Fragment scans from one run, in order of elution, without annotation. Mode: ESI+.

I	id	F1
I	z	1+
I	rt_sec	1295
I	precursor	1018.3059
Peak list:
(283.0988,7),
(356.2007,7),
(357.0324,12),
(358.0698,6),
(359.0760,7),
(429.1185,6),
(430.0779,8),
(431.0818,20),
(432.0613,13),
(433.0889,10),
(505.1097,13),
(506.1660,14),
(507.0820,14),
(508.1204,6),
(968.2108,25),
(969.1842,58),
(983.0831,20),
(1018.3058,1000)

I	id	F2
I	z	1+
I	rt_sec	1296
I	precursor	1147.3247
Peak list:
(250.1942,26),
(251.2305,28),
(298.7252,20),
(340.9646,62),
(342.3467,73),
(355.1226,152),
(370.0333,43),
(371.0597,32),
(372.3114,32),
(429.1501,157),
(430.0594,43),
(445.1358,23),
(446.1625,95),
(501.5893,89),
(503.3230,56),
(504.0963,55),
(577.8846,24),
(652.1616,35),
(1096.1094,56),
(1103.9353,30),
(1110.0680,53),
(1112.0992,1000)

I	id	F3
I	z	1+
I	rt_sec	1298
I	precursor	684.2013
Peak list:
(147.0657,103),
(149.0449,210),
(207.0325,111),
(221.0844,423),
(223.0637,56),
(225.0431,202),
(239.0950,88),
(266.9990,110),
(281.0511,192),
(285.0097,124),
(295.1028,30),
(299.0619,84),
(324.9858,23),
(341.0178,1000),
(355.0703,582),
(359.0286,497),
(400.9849,153),
(415.0368,29),
(418.9953,31),
(429.0886,352),
(475.0034,65),
(489.0558,21)

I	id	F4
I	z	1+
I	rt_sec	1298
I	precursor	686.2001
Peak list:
(147.0657,196),
(149.0448,426),
(207.0323,174),
(221.0843,651),
(222.0849,171),
(223.0797,207),
(225.0432,315),
(281.0512,226),
(285.0094,153),
(341.0177,991),
(342.0181,609),
(343.0154,1000),
(355.0700,559),
(356.0706,329),
(357.0676,591),
(359.0285,497),
(360.0290,275),
(361.0261,498),
(402.9829,183),
(429.0883,236),
(430.0894,203),
(431.0872,443)

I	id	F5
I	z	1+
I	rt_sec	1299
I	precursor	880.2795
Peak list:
(163.0604,43),
(207.0316,12),
(207.0687,23),
(223.0638,29),
(225.0454,11),
(237.0792,1000),
(238.0800,272),
(239.0759,241),
(281.0503,14),
(311.0977,57),
(312.0980,22),
(313.0971,18)

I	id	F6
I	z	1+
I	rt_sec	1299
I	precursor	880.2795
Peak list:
(237.0532,101),
(238.0570,36),
(239.0593,31),
(311.1417,10),
(608.2331,13),
(609.2402,24),
(830.0624,104),
(831.1526,1000)

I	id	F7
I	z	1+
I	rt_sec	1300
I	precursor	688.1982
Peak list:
(147.0656,157),
(149.0449,292),
(221.0843,363),
(222.0848,180),
(223.0804,286),
(225.0436,179),
(341.0175,347),
(342.0179,441),
(343.0153,1000),
(344.0155,426),
(345.0129,361),
(355.0704,183),
(356.0709,196),
(357.0679,531),
(358.0675,279),
(359.0620,215),
(360.0287,186),
(361.0260,500),
(362.0264,232),
(431.0869,283),
(432.0869,177),
(433.0854,220)

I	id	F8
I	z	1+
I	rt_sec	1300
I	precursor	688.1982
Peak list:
(223.0347,25),
(341.0146,47),
(342.0707,65),
(343.0125,167),
(344.0267,65),
(344.9802,62),
(355.0865,72),
(356.1056,96),
(357.0596,220),
(358.0662,120),
(359.0428,107),
(361.0736,23),
(429.1040,146),
(430.0989,308),
(431.0877,1000),
(432.0794,677),
(433.0656,909),
(447.0857,33),
(448.1678,23),
(449.1754,36),
(655.1741,33),
(671.2104,37)

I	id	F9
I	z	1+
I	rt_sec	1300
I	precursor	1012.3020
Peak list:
(116.1054,26),
(147.0659,78),
(149.0446,224),
(207.0326,96),
(221.0848,101),
(223.0631,117),
(225.0431,125),
(237.0793,839),
(265.0197,30),
(266.9988,285),
(281.0511,500),
(285.0096,367),
(299.0617,220),
(311.0994,39),
(324.9914,30),
(326.9691,36),
(341.0176,656),
(355.0700,1000),
(359.0280,339),
(400.9808,31),
(415.0390,76),
(429.0888,105)

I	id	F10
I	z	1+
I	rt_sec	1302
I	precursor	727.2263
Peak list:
(323.2384,265),
(356.3693,259),
(426.9630,906),
(433.2383,116),
(467.5044,339),
(482.4680,547),
(511.3077,404),
(526.4492,486),
(611.5851,577),
(669.4359,406),
(710.5185,1000),
(713.5580,899)

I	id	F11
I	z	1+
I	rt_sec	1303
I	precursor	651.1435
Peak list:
(207.1642,180),
(220.9943,1000),
(239.2683,78),
(263.0209,83),
(281.2685,680),
(327.0006,77),
(341.2475,89),
(355.1152,909),
(415.0740,254),
(429.1629,730),
(441.2565,69),
(477.3361,101),
(489.0798,883),
(553.5098,97),
(562.8000,376),
(563.4185,147),
(572.4673,78),
(591.6694,191),
(593.0557,245),
(608.5823,119),
(615.3798,120),
(633.8013,131)

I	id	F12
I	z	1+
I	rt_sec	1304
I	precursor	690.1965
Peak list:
(149.0449,300),
(151.0414,250),
(221.0843,340),
(222.0858,200),
(223.0807,489),
(224.0828,170),
(342.0190,190),
(343.0147,860),
(344.0156,723),
(345.0132,1000),
(346.0150,286),
(347.0130,169),
(357.0677,511),
(358.0674,366),
(359.0652,545),
(360.0605,204),
(361.0269,450),
(362.0262,351),
(363.0240,537),
(364.0213,166),
(404.9802,171),
(433.0851,348)

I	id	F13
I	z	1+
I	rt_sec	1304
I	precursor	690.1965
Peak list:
(342.1059,25),
(343.1372,76),
(344.0453,64),
(345.0259,98),
(346.0231,41),
(347.0309,27),
(355.1360,26),
(356.1060,24),
(357.0725,98),
(358.0863,101),
(359.0826,138),
(360.0354,54),
(360.9922,49),
(430.1271,61),
(431.1247,386),
(432.1315,451),
(433.0880,1000),
(434.0750,377),
(435.0706,463),
(449.2314,34),
(657.1530,24),
(673.0520,39)

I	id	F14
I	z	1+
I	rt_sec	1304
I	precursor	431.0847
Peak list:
(147.0654,106),
(148.0647,11),
(149.0448,211),
(149.0622,44),
(150.0437,31),
(151.0415,76),
(167.0552,14),
(207.0323,19),
(225.0417,19),
(227.0397,22),
(324.9847,13),
(326.9841,59),
(341.0174,168),
(342.0183,160),
(343.0152,1000),
(344.9944,18),
(359.0285,92),
(360.0291,79),
(361.0259,477),
(431.0873,66)

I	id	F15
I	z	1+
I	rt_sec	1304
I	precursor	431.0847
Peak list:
(341.0170,154),
(342.0180,170),
(342.9897,1000),
(359.0052,19),
(360.0325,28),
(360.9437,129)

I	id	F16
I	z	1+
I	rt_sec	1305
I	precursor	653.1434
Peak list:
(146.8861,76),
(221.1469,751),
(222.1995,252),
(223.1080,467),
(240.1590,82),
(283.1868,365),
(296.3589,294),
(299.9601,82),
(357.3950,401),
(417.1055,110),
(430.9720,1000),
(490.0233,299),
(491.1342,607),
(537.1641,184),
(552.6887,102),
(565.3413,92),
(585.9930,515),
(593.2833,620),
(594.2612,210),
(595.4644,299),
(618.2478,241),
(639.0220,280)

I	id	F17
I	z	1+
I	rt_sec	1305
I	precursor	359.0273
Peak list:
(191.0454,180),
(214.0406,138),
(268.9963,647),
(269.9951,569),
(270.9931,747),
(287.0067,867),
(288.0073,760),
(289.0041,1000),
(332.9197,150)

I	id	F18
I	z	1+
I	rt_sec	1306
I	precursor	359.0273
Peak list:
(163.1850,35),
(165.1214,52),
(173.1075,35),
(227.8549,128),
(242.9682,76),
(254.1628,84),
(259.1891,70),
(268.1585,220),
(268.9838,1000),
(269.9769,595),
(270.9878,555),
(272.0703,93),
(274.9475,77),
(287.0858,161),
(288.1278,421),
(288.9682,150),
(299.1954,73),
(301.0964,168),
(327.0879,63),
(341.3018,757),
(342.0109,175),
(343.1848,77)

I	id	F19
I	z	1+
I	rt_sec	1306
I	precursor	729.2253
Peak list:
(185.8687,650),
(217.9116,796),
(227.7947,854),
(253.2647,738),
(256.0056,793),
(288.0423,864),
(354.8805,757),
(406.0500,819),
(423.4691,787),
(474.1642,1000),
(531.2198,804),
(555.3895,802),
(587.7985,734),
(669.6509,911),
(710.4933,990)

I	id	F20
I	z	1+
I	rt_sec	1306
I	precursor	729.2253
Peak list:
(185.1741,211),
(339.3639,224),
(340.7169,337),
(442.3697,211),
(455.3384,545),
(495.3509,632),
(541.0044,513),
(565.4536,277),
(566.4974,926),
(579.2620,536),
(609.4322,268),
(669.4282,652),
(670.6957,678),
(672.3441,227),
(694.6149,355),
(698.6497,210),
(700.4916,332),
(710.8599,443),
(711.5793,990),
(712.4871,1000),
(713.2017,282),
(720.9891,290)

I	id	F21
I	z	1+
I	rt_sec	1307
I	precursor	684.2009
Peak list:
(147.0657,101),
(149.0449,205),
(207.0324,110),
(209.0116,17),
(221.0844,413),
(223.0636,57),
(225.0431,195),
(239.0950,86),
(266.9991,97),
(281.0511,179),
(285.0098,123),
(295.1031,30),
(299.0618,83),
(324.9868,27),
(341.0178,1000),
(355.0702,581),
(359.0286,470),
(400.9847,141),
(415.0371,28),
(418.9952,31),
(429.0886,361),
(475.0034,60)

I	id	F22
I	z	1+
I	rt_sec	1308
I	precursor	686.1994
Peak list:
(147.0656,170),
(149.0447,377),
(207.0322,147),
(221.0843,596),
(222.0853,135),
(223.0798,223),
(225.0431,336),
(281.0510,233),
(285.0106,119),
(341.0174,876),
(342.0179,440),
(343.0153,1000),
(355.0699,507),
(356.0700,280),
(357.0674,607),
(359.0283,432),
(360.0288,230),
(361.0258,446),
(402.9826,166),
(429.0888,192),
(430.0895,143),
(431.0872,411)

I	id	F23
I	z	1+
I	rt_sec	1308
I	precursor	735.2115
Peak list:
(345.2001,177),
(353.3501,208),
(423.0511,91),
(431.1525,90),
(479.5111,148),
(588.5807,76),
(592.4111,102),
(617.9066,101),
(619.1511,70),
(650.2634,207),
(656.4215,79),
(671.7956,219),
(675.3152,279),
(676.2430,90),
(676.8621,81),
(681.9017,80),
(689.5287,80),
(699.1465,88),
(716.6102,191),
(717.4443,1000),
(718.6293,157),
(726.1364,109)

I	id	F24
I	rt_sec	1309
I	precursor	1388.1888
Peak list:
(1115.2101,101),
(1147.2218,37),
(1160.2924,45),
(1161.0521,130),
(1175.1760,174),
(1191.0444,83),
(1234.4180,40),
(1235.1132,133),
(1248.1019,97),
(1249.0635,1000),
(1262.6288,120),
(1263.4042,219),
(1264.9960,402),
(1280.9796,340),
(1322.2013,89),
(1323.0627,162),
(1337.0277,889),
(1337.8317,55),
(1339.0828,57),
(1352.4180,152),
(1353.1851,251),
(1355.1982,67)

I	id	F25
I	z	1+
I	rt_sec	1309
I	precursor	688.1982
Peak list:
(149.0448,272),
(221.0843,395),
(222.0851,153),
(223.0808,276),
(225.0432,178),
(283.0481,163),
(287.0069,143),
(341.0171,286),
(342.0173,312),
(343.0150,1000),
(344.0155,407),
(345.0129,374),
(356.0696,176),
(357.0676,492),
(358.0674,216),
(359.0624,234),
(360.0299,180),
(361.0261,478),
(362.0272,218),
(363.0231,188),
(431.0873,311),
(433.0844,233)

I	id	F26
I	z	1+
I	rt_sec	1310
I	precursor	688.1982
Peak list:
(209.1216,22),
(221.1302,26),
(222.1534,22),
(341.1036,59),
(342.1081,72),
(343.0976,159),
(344.0259,62),
(345.0874,69),
(355.1393,69),
(356.1365,67),
(357.1039,227),
(358.0465,99),
(359.1523,143),
(361.0860,21),
(429.0888,182),
(430.0997,219),
(431.0880,1000),
(432.0867,547),
(433.0950,824),
(447.2571,34),
(655.2873,20),
(671.2122,41)

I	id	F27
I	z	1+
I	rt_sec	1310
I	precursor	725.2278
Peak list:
(312.1907,409),
(335.1905,177),
(339.7238,396),
(450.1993,114),
(470.3434,236),
(473.3635,289),
(482.4759,277),
(488.9689,316),
(493.4774,237),
(502.9916,699),
(507.4548,238),
(563.0264,729),
(578.6194,138),
(583.5245,274),
(637.8600,87),
(666.4649,432),
(688.3124,248),
(689.2462,178),
(707.5645,1000),
(708.8057,963),
(714.5486,312),
(717.0530,357)

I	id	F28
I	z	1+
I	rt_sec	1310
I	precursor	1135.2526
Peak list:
(461.0098,110),
(641.3373,217),
(793.8918,78),
(800.1132,141),
(849.1309,142),
(900.1792,147),
(920.2112,304),
(921.2591,412),
(980.9112,66),
(993.2473,111),
(994.4069,950),
(995.2347,561),
(1008.9327,66),
(1010.1910,83),
(1011.2188,1000),
(1018.9820,82),
(1078.0289,316),
(1082.1296,112),
(1083.2291,927),
(1101.0305,522),
(1101.8029,109),
(1122.0222,633)

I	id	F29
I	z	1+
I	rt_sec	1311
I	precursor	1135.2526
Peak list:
(357.2024,152),
(430.1588,132),
(640.5217,117),
(730.1944,172),
(803.8812,128),
(847.5977,138),
(906.1485,123),
(919.8116,216),
(920.6107,153),
(990.1274,156),
(994.1019,524),
(1010.1507,1000),
(1017.2972,419),
(1047.0056,317),
(1077.4196,245),
(1082.1135,474),
(1084.1932,294),
(1091.7128,237),
(1097.3915,259),
(1099.5699,399),
(1100.2159,440),
(1101.5358,179)

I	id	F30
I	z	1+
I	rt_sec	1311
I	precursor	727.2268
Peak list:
(194.8866,809),
(371.2711,837),
(379.9245,847),
(383.3903,1000),
(535.2815,841),
(636.6810,783),
(723.9370,941)

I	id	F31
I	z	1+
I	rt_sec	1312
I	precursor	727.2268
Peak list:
(293.0707,74),
(373.1780,79),
(468.5385,88),
(475.3821,101),
(485.5382,97),
(504.2667,99),
(513.5535,77),
(542.5582,102),
(599.1103,96),
(606.4044,81),
(631.5705,61),
(639.4128,67),
(666.7585,100),
(669.5085,250),
(690.5502,79),
(691.6754,91),
(692.3771,76),
(698.5356,502),
(708.8850,98),
(709.8738,601),
(710.5845,1000),
(718.1096,122)

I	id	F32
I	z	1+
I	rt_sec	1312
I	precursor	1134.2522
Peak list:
(341.1801,164),
(355.0737,299),
(501.1859,171),
(597.1342,383),
(992.8875,447),
(993.6957,175),
(1009.1044,785),
(1016.3723,290),
(1045.9491,315),
(1046.9800,306),
(1048.8719,370),
(1049.5634,313),
(1062.5356,278),
(1073.7008,164),
(1076.6514,359),
(1081.0544,339),
(1083.3698,201),
(1094.9844,295),
(1098.9137,1000),
(1102.2084,236),
(1116.0394,436),
(1118.2101,163)

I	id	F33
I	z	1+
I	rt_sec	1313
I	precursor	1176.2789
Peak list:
(401.9902,347),
(415.3397,240),
(717.4006,413),
(852.0330,157),
(879.8193,752),
(948.7737,224),
(953.9535,250),
(966.1147,122),
(1014.9002,535),
(1075.4615,223),
(1076.5969,909),
(1087.4523,479),
(1088.4509,627),
(1089.0898,598),
(1090.3055,325),
(1092.4368,292),
(1119.2131,246),
(1133.1245,286),
(1141.3757,217),
(1158.6263,194),
(1159.6733,1000),
(1161.1260,260)

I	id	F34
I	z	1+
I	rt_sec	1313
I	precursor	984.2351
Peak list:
(149.0448,209),
(223.0630,134),
(225.0463,232),
(266.9989,323),
(268.9972,167),
(281.0510,560),
(282.0504,292),
(283.0469,218),
(285.0101,309),
(286.0084,187),
(299.0622,166),
(300.0627,195),
(341.0188,602),
(342.0188,288),
(343.0140,449),
(355.0705,1000),
(356.0698,772),
(357.0677,449),
(358.0680,241),
(359.0294,161),
(360.0310,152),
(429.0807,135)

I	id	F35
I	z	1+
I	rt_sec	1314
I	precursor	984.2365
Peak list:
(149.0445,164),
(207.0323,75),
(223.0637,218),
(225.0440,102),
(266.9998,236),
(267.9989,82),
(268.9962,74),
(281.0510,481),
(282.0511,146),
(283.0484,120),
(285.0097,299),
(286.0105,80),
(287.0063,79),
(299.0616,245),
(341.0173,489),
(342.0179,238),
(343.0161,191),
(355.0699,1000),
(356.0700,363),
(357.0674,423),
(359.0279,217),
(361.0265,100)

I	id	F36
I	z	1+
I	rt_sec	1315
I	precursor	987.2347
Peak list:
(281.1322,213),
(301.1782,174),
(341.1526,171),
(355.9943,319),
(357.1844,563),
(371.0747,199),
(373.0972,352),
(374.1956,293),
(376.1213,284),
(431.0761,342),
(446.1057,236),
(447.0490,475),
(448.1368,335),
(847.9955,230),
(864.1675,217),
(879.2847,243),
(880.1967,1000),
(935.2462,224),
(936.2050,539),
(952.0275,599),
(969.9206,970),
(970.6962,284)

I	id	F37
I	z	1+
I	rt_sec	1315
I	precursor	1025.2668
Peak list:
(560.7926,127),
(669.0964,238),
(717.4535,176),
(803.1214,291),
(804.0289,169),
(882.6805,134),
(921.3876,411),
(937.0851,1000),
(938.1750,399),
(939.9275,210),
(942.9808,120),
(955.2665,213),
(962.8949,144),
(977.7747,262),
(980.9492,225),
(988.6040,125),
(989.4821,780),
(990.2903,162),
(994.8041,228),
(1005.7649,139),
(1007.9689,588),
(1008.8475,651)

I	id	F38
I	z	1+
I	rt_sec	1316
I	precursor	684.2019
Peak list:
(147.0656,108),
(149.0449,224),
(167.0557,21),
(207.0325,111),
(221.0844,402),
(223.0636,53),
(225.0430,199),
(239.0950,87),
(266.9990,103),
(281.0511,185),
(285.0096,118),
(295.1028,34),
(299.0619,88),
(341.0177,1000),
(355.0701,577),
(359.0285,481),
(400.9844,143),
(415.0362,25),
(418.9940,26),
(429.0885,344),
(475.0034,60),
(489.0539,20)

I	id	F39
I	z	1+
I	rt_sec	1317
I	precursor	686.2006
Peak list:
(147.0654,197),
(149.0449,332),
(207.0332,139),
(221.0844,519),
(222.0847,147),
(223.0796,175),
(225.0433,284),
(281.0510,180),
(285.0096,169),
(341.0176,824),
(342.0181,525),
(343.0154,1000),
(355.0703,437),
(356.0699,281),
(357.0678,546),
(359.0281,432),
(360.0283,220),
(361.0264,456),
(402.9828,182),
(429.0883,167),
(430.0891,169),
(431.0873,358)

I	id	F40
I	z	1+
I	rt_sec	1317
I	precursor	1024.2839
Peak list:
(371.8334,121),
(623.1887,134),
(670.1509,125),
(699.0346,140),
(729.0841,237),
(767.5106,169),
(803.0694,118),
(882.3277,140),
(905.1133,207),
(920.0735,117),
(935.1907,216),
(936.1793,313),
(937.0859,1000),
(939.7746,447),
(960.8687,184),
(964.3289,300),
(965.9084,202),
(966.6823,128),
(986.6849,125),
(1006.0734,305),
(1006.8845,263),
(1008.1194,526)

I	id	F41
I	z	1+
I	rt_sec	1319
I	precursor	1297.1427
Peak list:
(1160.9484,18),
(1174.0878,25),
(1174.9467,166),
(1190.9353,22),
(1208.0258,17),
(1248.9036,306),
(1262.9147,1000),
(1264.8083,172),
(1280.7952,54)

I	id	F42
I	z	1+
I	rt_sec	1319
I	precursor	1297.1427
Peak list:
(1085.9270,12),
(1159.9100,38),
(1172.9290,25),
(1174.0219,212),
(1189.8363,30),
(1206.9714,22),
(1247.8785,324),
(1261.3505,205),
(1262.0150,1000),
(1262.9165,42),
(1263.9304,169),
(1279.9872,46)

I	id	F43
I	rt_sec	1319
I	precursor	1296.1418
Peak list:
(1084.8671,13),
(1158.8799,31),
(1172.9291,207),
(1188.9349,21),
(1205.9641,20),
(1246.9369,275),
(1260.9143,1000),
(1261.8219,26),
(1262.9342,159),
(1278.9675,47)

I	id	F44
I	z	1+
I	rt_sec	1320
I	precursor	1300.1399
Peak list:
(1163.0369,22),
(1175.0610,15),
(1176.2334,32),
(1177.1201,128),
(1193.0596,23),
(1210.1237,13),
(1250.9832,256),
(1263.5336,23),
(1265.0033,1000),
(1266.2587,38),
(1267.0450,128),
(1283.0779,47)

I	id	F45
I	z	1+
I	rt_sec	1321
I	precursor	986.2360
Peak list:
(281.1282,19),
(355.1673,17),
(356.2726,15),
(357.1147,20),
(371.1093,23),
(372.2004,20),
(373.1475,19),
(445.1463,28),
(447.1064,18),
(759.0676,26),
(845.2507,15),
(846.2709,35),
(847.1401,174),
(860.3629,32),
(861.2115,181),
(862.2266,21),
(863.1935,150),
(877.1592,76),
(879.0306,1000),
(879.8706,30),
(951.3464,43),
(968.8409,22)

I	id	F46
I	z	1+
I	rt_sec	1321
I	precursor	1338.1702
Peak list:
(371.0954,421),
(474.9386,209),
(668.0626,126),
(989.1118,169),
(1027.5546,118),
(1116.2118,244),
(1160.0219,224),
(1161.7944,816),
(1173.9125,203),
(1175.2740,195),
(1176.1469,331),
(1193.1073,127),
(1248.2227,87),
(1250.1204,1000),
(1267.7882,68),
(1277.8727,339),
(1279.4991,44),
(1320.3793,92)

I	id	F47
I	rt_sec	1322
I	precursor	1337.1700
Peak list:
(535.1376,50),
(850.9233,48),
(877.0195,123),
(1027.0168,80),
(1072.8336,36),
(1084.6140,48),
(1100.1201,67),
(1101.4005,37),
(1115.0618,36),
(1159.9427,159),
(1161.0051,226),
(1173.1223,89),
(1175.0526,267),
(1221.5774,46),
(1246.5359,233),
(1247.3322,50),
(1248.4015,138),
(1249.0168,1000),
(1249.8154,116),
(1276.6866,56),
(1300.9778,67),
(1307.5312,75)

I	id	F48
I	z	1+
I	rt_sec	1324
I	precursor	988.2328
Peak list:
(449.1784,13),
(759.7689,17),
(761.0849,40),
(847.5522,63),
(848.3846,53),
(849.0947,188),
(860.8243,31),
(862.0089,88),
(863.1174,294),
(864.1178,44),
(865.1546,161),
(878.3699,33),
(879.1924,173),
(880.2598,360),
(881.1459,1000),
(881.8229,43),
(898.9915,14),
(902.7090,15),
(953.1512,21),
(959.2288,14),
(970.8998,72),
(971.7595,18)

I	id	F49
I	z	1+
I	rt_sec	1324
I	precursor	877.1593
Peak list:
(100.8576,76),
(178.0039,78),
(262.2714,80),
(400.9889,161),
(448.1732,93),
(460.9584,133),
(490.0548,93),
(534.9617,213),
(565.1205,91),
(594.9227,118),
(647.4868,78),
(788.8869,1000),
(789.8865,168)

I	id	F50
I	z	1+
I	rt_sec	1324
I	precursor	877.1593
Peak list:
(461.0906,57),
(475.0766,49),
(535.0208,98),
(548.8625,53),
(595.1010,91),
(623.1574,77),
(669.0441,92),
(683.1024,134),
(757.0376,355),
(757.7368,36),
(771.0829,81),
(773.1640,44),
(789.0314,167),
(789.9692,146),
(818.9083,34),
(841.0439,60),
(845.1148,1000),
(858.4030,35),
(859.0354,110),
(859.7585,105),
(861.0840,516),
(862.8558,59)

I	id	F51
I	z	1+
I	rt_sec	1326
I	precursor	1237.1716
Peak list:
(1012.8998,36),
(1026.9873,42),
(1100.0162,37),
(1100.9718,252),
(1113.0962,13),
(1114.0804,33),
(1114.9930,207),
(1130.5140,20),
(1131.1499,23),
(1188.9286,691),
(1202.9407,1000),
(1203.8495,55),
(1204.9645,197),
(1220.4159,33),
(1221.0510,111)

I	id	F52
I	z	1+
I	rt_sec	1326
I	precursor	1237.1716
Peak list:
(966.0593,10),
(1012.0725,12),
(1024.9860,11),
(1026.0852,53),
(1099.0089,52),
(1100.0220,345),
(1113.1268,36),
(1114.0757,233),
(1129.4292,14),
(1130.0640,32),
(1187.4242,131),
(1188.0852,724),
(1200.7502,36),
(1202.0580,1000),
(1203.0426,65),
(1204.0481,222),
(1204.6855,10),
(1219.3854,41),
(1220.1310,144)

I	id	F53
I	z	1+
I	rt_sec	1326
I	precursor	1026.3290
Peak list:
(147.0653,86),
(149.0450,214),
(175.0560,91),
(207.0341,80),
(221.0834,155),
(223.0638,159),
(225.0438,159),
(266.9991,346),
(267.9999,106),
(281.0508,382),
(282.0514,179),
(285.0090,339),
(286.0089,160),
(299.0616,267),
(300.0602,80),
(341.0172,604),
(342.0182,329),
(355.0700,1000),
(356.0704,428),
(359.0281,323),
(360.0278,147),
(850.8540,93)

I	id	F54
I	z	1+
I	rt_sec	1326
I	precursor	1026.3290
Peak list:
(147.0654,122),
(149.0447,261),
(207.0324,127),
(220.8337,42),
(221.0844,118),
(223.0631,166),
(225.0427,152),
(251.0945,61),
(266.9990,375),
(281.0510,588),
(285.0094,359),
(299.0610,275),
(341.0173,783),
(355.0698,1000),
(359.0281,329),
(371.1030,60),
(400.9833,51),
(415.0343,77),
(429.0889,133),
(495.0481,50),
(840.5097,50),
(931.8270,40)

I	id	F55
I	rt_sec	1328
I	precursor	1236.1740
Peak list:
(877.1459,12),
(891.1146,10),
(964.9684,14),
(1011.0200,38),
(1025.0911,71),
(1098.9989,394),
(1113.0325,242),
(1129.0598,42),
(1187.0000,1000),
(1187.8871,22),
(1200.5350,161),
(1201.1573,561),
(1202.9283,257),
(1218.9269,173),
(1219.7827,16)

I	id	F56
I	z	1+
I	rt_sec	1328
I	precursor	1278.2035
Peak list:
(341.0397,870),
(356.2486,188),
(832.4156,290),
(917.5347,686),
(1101.5743,505),
(1103.2184,479),
(1126.3557,251),
(1147.9386,222),
(1159.0570,355),
(1189.2638,409),
(1190.2314,448),
(1191.0490,1000),
(1228.2760,937),
(1243.4340,493),
(1259.8572,408),
(1261.9451,529)

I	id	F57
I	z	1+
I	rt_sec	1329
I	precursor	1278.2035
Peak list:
(324.8067,171),
(327.1127,78),
(417.0378,157),
(631.5315,93),
(968.0251,137),
(999.7300,361),
(1102.3855,188),
(1137.5697,118),
(1154.4573,67),
(1159.8109,178),
(1170.0708,45),
(1188.4279,357),
(1190.0537,556),
(1200.3312,99),
(1206.0361,245),
(1210.5067,1000),
(1218.8900,217),
(1220.0023,203),
(1225.3809,189),
(1260.1361,258)

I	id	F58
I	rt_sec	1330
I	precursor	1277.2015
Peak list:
(891.2665,353),
(929.0341,448),
(952.9229,299),
(1026.0569,282),
(1097.2233,389),
(1101.1138,534),
(1123.2843,342),
(1145.5372,545),
(1160.7000,224),
(1161.7219,327),
(1185.8152,304),
(1187.1163,230),
(1189.2834,1000),
(1190.6077,190),
(1192.2618,525),
(1219.2429,722),
(1227.8231,274),
(1237.1569,249),
(1241.4902,182),
(1258.3976,391),
(1259.7332,657),
(1260.5687,741)

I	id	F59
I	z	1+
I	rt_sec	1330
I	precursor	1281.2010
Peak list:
(356.1551,140),
(444.9951,197),
(785.0103,286),
(923.8833,161),
(1031.0410,226),
(1068.2062,252),
(1089.2321,74),
(1159.8396,79),
(1163.4576,264),
(1193.2465,1000),
(1196.0297,173),
(1223.7512,105),
(1224.6339,309),
(1246.1423,836),
(1247.6713,152),
(1249.8041,863),
(1262.6265,272),
(1263.3827,233),
(1264.2562,343)

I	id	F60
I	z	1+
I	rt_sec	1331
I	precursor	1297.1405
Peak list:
(1087.0830,24),
(1160.8425,59),
(1173.2289,17),
(1174.9778,367),
(1190.4834,12),
(1191.2095,24),
(1249.0029,423),
(1262.4711,191),
(1263.1219,1000),
(1264.9578,407),
(1265.7277,18),
(1280.4708,49),
(1281.0997,138),
(1282.0664,11)

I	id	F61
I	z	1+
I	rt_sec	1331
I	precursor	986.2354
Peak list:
(344.0114,27),
(357.0934,44),
(370.9954,27),
(431.1643,35),
(436.3007,25),
(445.2308,40),
(447.0754,37),
(540.3594,23),
(549.9081,38),
(759.5533,23),
(847.1216,284),
(860.7236,104),
(861.3575,214),
(862.1565,26),
(863.1702,165),
(877.4434,141),
(878.3144,248),
(879.1656,1000),
(900.6843,26),
(937.2022,33),
(951.0826,27),
(969.3953,80)

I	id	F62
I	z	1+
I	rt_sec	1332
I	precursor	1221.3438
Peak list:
(267.0126,35),
(280.9754,130),
(341.0692,132),
(343.0502,38),
(355.0729,206),
(356.1038,71),
(357.0107,96),
(371.1357,63),
(371.9691,35),
(429.1200,236),
(430.2007,206),
(431.1024,117),
(446.3385,39),
(447.1883,45),
(503.1257,226),
(504.2587,73),
(505.1457,128),
(948.3647,37),
(949.2904,34),
(1185.4541,101),
(1186.5665,354),
(1187.3314,1000)

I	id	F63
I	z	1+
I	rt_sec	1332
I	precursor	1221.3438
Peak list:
(281.0415,58),
(325.0348,44),
(341.0315,114),
(342.1254,35),
(355.1268,265),
(356.1148,98),
(358.9268,25),
(359.9137,25),
(371.1530,48),
(429.0808,457),
(430.1606,227),
(445.1577,39),
(503.0920,240),
(504.1003,207),
(578.1921,43),
(652.3702,26),
(724.4263,20),
(948.2360,35),
(1170.2272,96),
(1184.0988,94),
(1185.2495,330),
(1186.1852,1000)

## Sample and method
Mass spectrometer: LTQ Velos ETD
Sample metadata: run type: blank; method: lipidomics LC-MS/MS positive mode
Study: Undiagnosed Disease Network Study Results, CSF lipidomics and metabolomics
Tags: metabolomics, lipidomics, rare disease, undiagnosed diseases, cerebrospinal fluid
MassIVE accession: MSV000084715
